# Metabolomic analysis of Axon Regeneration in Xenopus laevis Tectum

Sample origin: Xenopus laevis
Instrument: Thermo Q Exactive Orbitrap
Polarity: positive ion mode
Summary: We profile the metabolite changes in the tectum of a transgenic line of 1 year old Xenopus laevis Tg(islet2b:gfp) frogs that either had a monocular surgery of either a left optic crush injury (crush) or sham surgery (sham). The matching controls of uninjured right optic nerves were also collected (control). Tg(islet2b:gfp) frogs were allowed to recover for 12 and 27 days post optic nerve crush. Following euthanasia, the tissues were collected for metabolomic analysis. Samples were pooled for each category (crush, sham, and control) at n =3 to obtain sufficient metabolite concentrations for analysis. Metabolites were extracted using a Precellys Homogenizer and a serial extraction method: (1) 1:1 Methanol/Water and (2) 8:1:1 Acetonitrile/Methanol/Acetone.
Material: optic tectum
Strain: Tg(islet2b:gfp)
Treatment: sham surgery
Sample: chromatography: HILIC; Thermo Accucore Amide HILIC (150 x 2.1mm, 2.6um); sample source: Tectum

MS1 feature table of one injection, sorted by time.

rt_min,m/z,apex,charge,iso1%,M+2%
1.97,664.4605,3.9e5,1,27,-
1.97,368.3508,3.7e5,-,-,-
1.97,258.2782,3.6e5,-,-,-
1.97,215.1247,3.6e5,-,-,-
1.97,708.5089,3.6e5,-,-,-
1.97,453.2077,3.6e5,-,-,-
1.97,325.1533,3.5e5,-,-,-
1.97,340.3196,3.4e5,-,-,-
1.97,393.2077,3.4e5,-,-,-
1.97,312.2884,3.4e5,-,-,-
1.97,296.2421,3.1e5,-,-,-
1.97,708.4866,3.1e5,1,28,-
1.97,421.3156,3.0e5,1,31,-
1.97,337.1450,3.0e5,-,-,-
1.97,462.2402,2.8e5,-,-,-
1.97,270.2781,2.8e5,-,-,-
1.97,366.2908,2.8e5,1,29,27
1.97,497.2339,2.8e5,-,-,-
1.97,368.4236,2.7e5,-,-,-
1.97,155.1440,2.7e5,-,-,-
1.97,144.9817,2.7e5,-,-,-
1.97,631.2986,2.7e5,1,34,30
1.97,168.0649,2.6e5,-,-,-
1.97,553.3116,2.6e5,1,32,-
1.97,296.2935,2.5e5,-,-,-
1.97,597.3376,2.5e5,1,39,-
1.97,587.2724,2.4e5,1,25,30
1.97,242.2833,2.4e5,-,-,-
1.97,137.0454,2.3e5,-,-,-
1.97,416.2262,2.3e5,-,-,-
1.97,153.1381,2.3e5,-,-,-
1.97,742.4476,2.3e5,1,41,26
1.97,338.2595,2.3e5,-,-,-
1.97,541.2601,2.2e5,-,-,-
1.97,372.2577,2.1e5,-,-,-
1.97,641.3634,2.1e5,1,41,-
1.97,483.1637,2.1e5,-,-,-
1.97,675.3245,2.0e5,-,-,-
1.97,129.1383,2.0e5,-,-,-
1.97,468.4394,2.0e5,-,-,-
1.97,277.1130,2.0e5,-,-,-
1.97,565.3602,1.9e5,-,-,-
1.97,119.1177,1.9e5,-,-,-
1.97,132.0028,1.9e5,-,-,-
1.97,437.2340,1.9e5,-,-,-
1.97,482.4034,1.9e5,-,-,-
1.97,283.1739,1.8e5,-,-,-
1.97,252.1432,1.8e5,-,-,-
1.97,543.2463,1.8e5,-,-,-
1.97,277.0767,1.8e5,-,-,-
1.97,356.3145,1.8e5,-,-,-
1.97,493.3115,1.8e5,-,-,-
1.97,233.0778,1.7e5,-,-,-
1.97,438.3772,1.7e5,-,-,-
1.97,160.1327,1.7e5,-,-,-
1.97,786.4735,1.7e5,1,41,-
1.97,685.3897,1.7e5,-,-,-
1.97,71.0820,1.7e5,-,-,-
1.97,139.0498,1.6e5,-,-,-
1.97,449.2856,1.6e5,-,-,-
1.97,527.2725,1.6e5,-,-,-
1.97,483.2465,1.6e5,-,-,-
1.97,370.3664,1.6e5,-,-,-
1.97,509.2856,1.6e5,-,-,-
1.97,190.0856,1.6e5,-,-,-
1.97,374.3402,1.6e5,-,-,-
1.97,313.1971,1.5e5,-,-,-
1.97,127.1227,1.5e5,-,-,-
1.97,585.2859,1.5e5,-,-,-
1.97,480.2881,1.5e5,-,-,-
1.97,719.3504,1.4e5,-,-,-
1.97,468.3878,1.3e5,-,-,-
1.97,481.2600,1.3e5,-,-,-
1.97,537.3377,1.3e5,-,-,-
1.97,465.2593,1.3e5,-,-,-
1.97,182.1031,1.3e5,-,-,-
1.97,280.1898,1.3e5,-,-,-
1.97,428.3355,1.3e5,-,-,-
1.97,387.0857,1.3e5,-,-,-
1.97,328.1376,1.3e5,-,-,-
1.97,629.3118,1.3e5,-,-,-
1.97,462.2961,1.2e5,-,-,-
1.97,173.0779,1.2e5,-,-,-
1.97,449.3468,1.2e5,-,-,-
1.97,360.2365,1.2e5,-,-,-
1.97,526.4293,1.2e5,-,-,-
1.97,106.0457,1.2e5,-,-,-
1.97,174.1483,1.1e5,-,-,-
1.97,279.0829,1.1e5,-,-,-
1.97,302.2832,1.1e5,-,-,-
1.97,604.3515,1.1e5,-,-,-
1.97,796.5388,1.1e5,-,-,-
1.97,499.2202,1.1e5,-,-,-
1.97,571.2985,1.1e5,-,-,-
1.97,570.4553,1.0e5,-,-,-
1.97,444.3066,1.0e5,-,-,-
1.97,371.0908,1.0e5,-,-,-
1.97,193.1807,9.6e4,-,-,-
1.97,380.3355,9.5e4,-,-,-
1.97,331.2077,9.3e4,-,-,-
1.97,436.2621,9.3e4,-,-,-
1.97,150.1273,9.2e4,-,-,-
1.97,525.2862,9.1e4,-,-,-
1.97,188.1638,9.0e4,-,-,-
1.97,536.3633,9.0e4,-,-,-
1.97,477.3416,8.9e4,-,-,-
1.97,569.3120,8.9e4,-,-,-
1.97,498.3981,8.8e4,-,-,-
1.97,648.3773,8.8e4,-,-,-
1.98,393.2843,2.5e5,1,23,-
1.98,179.0631,1.9e5,-,-,-
1.98,394.3512,1.3e5,-,-,-
1.98,182.0543,9.8e4,-,-,-
1.98,121.0161,9.3e4,-,-,-
1.98,454.3720,8.8e4,-,-,-
2.00,207.0745,1.9e5,-,-,-
2.00,195.1486,1.3e5,-,-,-
2.00,330.3142,1.0e5,-,-,-
2.00,84.0577,1.0e5,-,-,-
2.02,206.0821,4.3e5,-,-,-
2.02,432.2365,1.9e5,-,-,-
2.02,430.2420,1.6e5,-,-,-
2.02,299.1202,1.1e5,-,-,-
2.02,121.9742,1.0e5,-,-,-
2.04,79.9901,6.1e5,-,-,-
2.05,82.0484,3.4e5,-,-,-
2.07,83.0555,2.5e5,-,-,-
2.09,372.2577,1.2e5,-,-,-
2.09,83.0523,1.0e5,-,-,-
2.09,810.6784,1.0e5,1,40,-
2.09,213.1519,8.8e4,-,-,-
2.11,138.1216,7.2e5,-,-,-
2.11,167.1538,6.7e5,-,-,-
2.12,100.1122,8.4e5,-,-,-
2.12,100.0871,7.7e5,1,9,-
2.12,328.2318,3.1e5,-,-,-
2.12,400.3043,2.6e5,1,27,-
2.12,429.3711,2.1e5,-,-,-
2.12,533.3859,1.9e5,-,-,-
2.12,434.2652,1.7e5,-,-,-
2.12,489.3596,1.4e5,-,-,-
2.12,523.3207,1.3e5,-,-,-
2.12,438.3773,1.2e5,-,-,-
2.12,428.3355,1.1e5,-,-,-
2.12,524.3142,1.1e5,-,-,-
2.12,826.6731,1.1e5,-,-,-
2.12,655.3985,1.1e5,-,-,-
2.12,134.0790,1.0e5,-,-,-
2.12,285.2091,9.0e4,-,-,-
2.12,452.3201,8.6e4,-,-,-
2.14,69.0453,7.7e5,-,-,-
2.14,102.1278,4.2e5,-,-,-
2.14,115.1229,2.6e5,-,-,-
2.14,196.2054,2.0e5,-,-,-
2.14,180.0874,1.8e5,-,-,-
2.14,652.4089,1.7e5,-,-,-
2.14,709.5122,1.7e5,-,-,-
2.14,168.0650,1.5e5,-,-,-
2.14,445.3338,1.3e5,-,-,-
2.14,798.6418,1.3e5,-,-,-
2.14,472.3614,1.2e5,-,-,-
2.14,358.2574,1.2e5,-,-,-
2.14,399.2490,1.2e5,-,-,-
2.14,350.3251,1.1e5,-,-,-
2.14,536.6108,1.1e5,-,-,-
2.14,140.1259,9.7e4,-,-,-
2.14,681.4807,9.2e4,-,-,-
2.14,107.0604,9.2e4,-,-,-
2.14,390.2389,9.1e4,-,-,-
2.16,84.0577,7.8e5,-,-,-
2.16,122.0810,2.3e5,-,-,-
2.16,82.0421,1.2e5,-,-,-
2.16,94.0527,1.1e5,-,-,-
2.17,152.0813,5.6e5,-,-,-
2.19,101.0711,3.3e5,-,-,-
2.19,106.0863,3.0e5,-,-,-
2.21,83.0565,2.3e5,-,-,-
2.21,123.0551,1.6e5,-,-,-
2.21,83.0527,1.0e5,-,-,-
2.23,69.0452,7.8e5,-,-,-
2.23,522.3173,4.5e5,-,-,-
2.23,342.3354,3.9e5,-,-,-
2.23,478.2912,3.2e5,1,38,-
2.23,414.1462,3.0e5,-,-,-
2.23,137.0584,2.9e5,-,-,-
2.23,312.2156,1.8e5,-,-,-
2.23,345.2298,1.8e5,-,-,-
2.23,550.2639,1.7e5,-,-,-
2.23,696.4352,1.6e5,-,-,-
2.23,394.3512,1.1e5,-,-,-
2.23,280.1897,1.0e5,-,-,-
2.23,326.2524,9.8e4,-,-,-
2.23,382.3664,9.7e4,-,-,-
2.23,326.2160,8.9e4,-,-,-
2.23,506.3225,8.7e4,-,-,-
2.26,370.3534,8.7e4,-,-,-
2.28,195.1221,6.1e5,-,-,-
2.28,240.1796,5.9e5,-,-,-
2.28,250.2003,5.0e5,-,-,-
2.28,296.2420,2.9e5,-,-,-
2.28,774.6064,1.6e5,-,-,-
2.28,136.0586,1.1e5,-,-,-
2.28,278.2316,1.0e5,-,-,-
2.30,152.0813,9.7e5,1,8,-
2.30,193.1428,1.1e5,-,-,-
2.31,82.0485,5.9e5,-,-,-
2.31,83.0564,3.6e5,-,-,-
2.33,369.3501,3.4e5,-,-,-
2.33,206.1016,2.0e5,-,-,-
2.33,277.0767,1.4e5,-,-,-
2.33,336.3095,1.2e5,-,-,-
2.33,322.1342,1.1e5,-,-,-
2.33,291.2153,8.5e4,-,-,-
2.35,91.0543,1.1e5,-,-,-
2.37,136.0502,4.3e5,-,-,-
2.38,224.1848,1.3e5,-,-,-
2.40,83.0531,1.4e5,-,-,-
2.40,322.2940,9.7e4,-,-,-
2.40,85.0674,9.3e4,-,-,-
2.42,352.1811,9.2e5,1,20,-
2.42,69.0452,8.7e5,-,-,-
2.42,212.1485,8.3e5,-,-,-
2.42,336.2359,3.7e5,-,-,-
2.42,87.1001,3.5e5,-,-,-
2.42,79.9901,3.2e5,-,-,-
2.42,388.3922,3.1e5,1,28,-
2.42,284.3382,2.7e5,-,-,-
2.42,182.1898,2.4e5,-,-,-
2.42,300.2885,2.2e5,1,25,-
2.42,91.0543,1.3e5,-,-,-
2.42,79.0421,1.2e5,-,-,-
2.42,336.2730,1.2e5,-,-,-
2.42,215.1247,1.1e5,-,-,-
2.42,460.2524,9.6e4,-,-,-
2.42,375.3436,9.1e4,-,-,-
2.44,308.2419,4.6e5,1,17,-
2.44,256.2624,2.5e5,-,-,-
2.44,244.1898,2.1e5,-,-,-
2.44,114.1276,1.9e5,-,-,-
2.44,110.0713,1.3e5,-,-,-
2.44,166.0718,1.3e5,-,-,-
2.44,129.1383,8.8e4,-,-,-
2.44,119.0853,8.5e4,-,-,-
2.49,173.1068,2.0e5,-,-,-
2.56,298.3456,1.2e6,1,18,-
2.56,272.2573,9.7e5,1,21,-
2.56,346.3090,9.2e5,1,25,-
2.56,88.1124,8.8e5,-,-,-
2.56,228.2678,8.5e5,-,-,-
2.56,132.1016,7.6e5,-,-,-
2.56,111.0916,7.5e5,-,-,-
2.56,139.1225,7.4e5,-,-,-
2.56,312.3612,7.4e5,1,23,-
2.56,340.3924,6.9e5,1,28,-
2.56,282.3145,6.0e5,-,-,-
2.56,314.3041,5.4e5,-,-,-
2.56,348.3247,5.3e5,1,22,-
2.56,313.3200,5.2e5,1,23,-
2.56,251.1844,4.9e5,-,-,-
2.56,268.2108,4.9e5,-,-,-
2.56,233.2004,4.8e5,1,16,-
2.56,326.3768,4.8e5,1,24,-
2.56,118.0861,4.7e5,-,-,-
2.56,285.2890,4.5e5,-,-,-
2.56,105.1104,4.1e5,-,-,-
2.56,270.3144,4.0e5,1,23,-
2.56,374.3402,3.6e5,-,-,-
2.56,354.4080,3.5e5,1,26,-
2.56,318.2779,3.5e5,1,21,-
2.56,312.2884,3.2e5,-,-,-
2.56,366.2907,2.8e5,-,-,-
2.56,368.3508,2.8e5,-,-,-
2.56,330.1985,2.7e5,-,-,-
2.56,296.2936,2.4e5,-,-,-
2.56,270.2781,2.4e5,-,-,-
2.56,360.2365,2.4e5,-,-,-
2.56,167.0922,2.3e5,-,-,-
2.56,148.0963,2.3e5,-,-,-
2.56,285.3269,2.3e5,-,-,-
2.56,158.1534,2.3e5,-,-,-
2.56,111.0553,2.2e5,-,-,-
2.56,193.1329,2.2e5,-,-,-
2.56,252.1432,2.1e5,-,-,-
2.56,708.4868,2.0e5,-,-,-
2.56,334.2859,1.9e5,-,-,-
2.56,103.0948,1.8e5,-,-,-
2.56,376.3560,1.7e5,-,-,-
2.56,91.0544,1.7e5,-,-,-
2.56,153.1381,1.7e5,-,-,-
2.56,305.1559,1.6e5,-,-,-
2.56,159.1123,1.6e5,-,-,-
2.56,340.3198,1.5e5,-,-,-
2.56,621.4379,1.5e5,-,-,-
2.56,752.5127,1.4e5,-,-,-
2.56,190.1067,1.4e5,-,-,-
2.56,594.2956,1.4e5,-,-,-
2.56,155.1537,1.4e5,-,-,-
2.56,362.3677,1.3e5,-,-,-
2.56,144.1379,1.3e5,-,-,-
2.56,390.3351,1.3e5,-,-,-
2.56,330.3143,1.3e5,-,-,-
2.56,635.3642,1.2e5,-,-,-
2.56,172.1690,1.2e5,-,-,-
2.56,343.3387,1.1e5,-,-,-
2.56,71.0819,1.1e5,-,-,-
2.56,99.0554,1.1e5,-,-,-
2.56,784.4870,1.0e5,-,-,-
2.56,186.1846,9.9e4,-,-,-
2.56,138.0909,9.7e4,-,-,-
2.56,388.3196,9.6e4,-,-,-
2.56,303.1193,9.5e4,-,-,-
2.56,796.5386,9.3e4,-,-,-
2.56,370.3666,8.9e4,-,-,-
2.56,295.0872,8.9e4,-,-,-
2.56,240.1432,8.8e4,-,-,-
2.56,378.1966,8.7e4,-,-,-
2.56,336.2422,8.6e4,-,-,-
2.61,168.1571,8.8e4,-,-,-
2.63,83.0563,2.9e5,-,-,-
2.63,83.0526,1.3e5,-,-,-
2.65,272.0992,6.4e5,1,14,-
2.65,812.5200,5.4e5,1,51,-
2.65,810.5039,2.9e5,-,-,-
2.65,316.3198,2.7e5,-,-,-
2.65,233.1739,2.5e5,-,-,-
2.65,864.5505,1.6e5,-,-,-
2.65,67.0296,1.5e5,-,-,-
2.65,420.3303,1.2e5,-,-,-
2.65,315.3074,1.2e5,-,-,-
2.65,86.0591,8.7e4,-,-,-
2.66,282.1900,1.3e6,1,13,-
2.66,159.0272,2.8e5,-,-,-
2.66,310.2211,2.0e5,-,-,-
2.66,200.0536,1.2e5,-,-,-
2.66,374.2610,1.2e5,-,-,-
2.66,772.5248,1.2e5,1,57,-
2.66,229.2711,1.2e5,-,-,-
2.66,746.5091,1.0e5,-,-,-
2.66,183.1001,9.0e4,-,-,-
2.73,811.5072,1.4e5,-,-,-
2.75,71.0245,6.7e5,-,-,-
2.75,149.0817,2.2e5,-,-,-
2.75,143.0811,1.9e5,-,-,-
2.75,96.0576,1.2e5,-,-,-
2.75,106.0526,1.1e5,-,-,-
2.75,214.2522,9.0e4,-,-,-
2.77,94.0528,1.2e5,-,-,-
2.80,273.0832,4.9e5,1,12,-
2.80,137.0481,2.0e5,-,-,-
2.80,175.0011,2.0e5,-,-,-
2.80,814.5362,1.5e5,1,75,-
2.80,155.0688,1.4e5,-,-,-
2.80,160.1327,1.1e5,-,-,-
2.80,88.0602,1.0e5,-,-,-
2.80,789.5231,9.0e4,-,-,-
2.84,134.0808,1.6e5,-,-,-
2.86,84.9456,9.8e4,-,-,-
2.87,554.2857,1.0e6,1,33,7
2.87,530.2858,7.3e5,1,29,-
2.87,762.5042,2.8e5,1,44,-
2.87,788.5198,1.6e5,-,-,-
2.87,532.3015,1.0e5,-,-,-
2.89,748.5250,1.2e6,1,45,-
2.89,776.5573,9.6e5,1,56,19
2.89,728.5564,9.3e5,1,48,11
2.89,288.2885,7.6e5,1,21,-
2.89,700.5251,7.0e5,1,40,-
2.89,138.0424,6.7e5,-,-,-
2.89,738.5042,6.6e5,1,41,-
2.89,740.5204,6.6e5,1,38,-
2.89,88.1124,5.4e5,-,-,-
2.89,752.5577,4.8e5,1,64,26
2.89,282.3145,4.0e5,-,-,-
2.89,528.2701,3.8e5,1,31,-
2.89,286.3093,3.4e5,-,-,-
2.89,726.5411,3.0e5,1,49,-
2.89,724.5255,2.9e5,1,35,-
2.89,388.2402,2.2e5,-,-,-
2.89,242.2833,1.8e5,-,-,-
2.89,338.2595,1.7e5,-,-,-
2.89,88.0602,1.6e5,-,-,-
2.89,722.5095,1.4e5,-,-,-
2.89,506.2859,1.3e5,-,-,-
2.89,362.3039,1.3e5,-,-,-
2.89,736.4885,1.2e5,1,40,-
2.89,272.2937,1.2e5,-,-,-
2.89,698.5095,1.1e5,-,-,-
2.89,723.5126,1.1e5,-,-,-
2.89,452.2658,9.3e4,-,-,-
2.89,786.5035,9.1e4,-,-,-
2.93,100.0394,3.0e5,-,-,-
2.99,69.0452,5.0e5,-,-,-
2.99,134.0807,1.3e5,-,-,-
3.05,284.3384,1.2e5,-,-,-
3.06,146.1171,8.5e5,-,-,-
3.06,299.3046,6.4e5,1,18,-
3.06,236.1498,3.2e5,-,-,-
3.06,480.2703,2.6e5,1,35,-
3.06,230.2470,2.4e5,-,-,-
3.06,282.3145,2.3e5,-,-,-
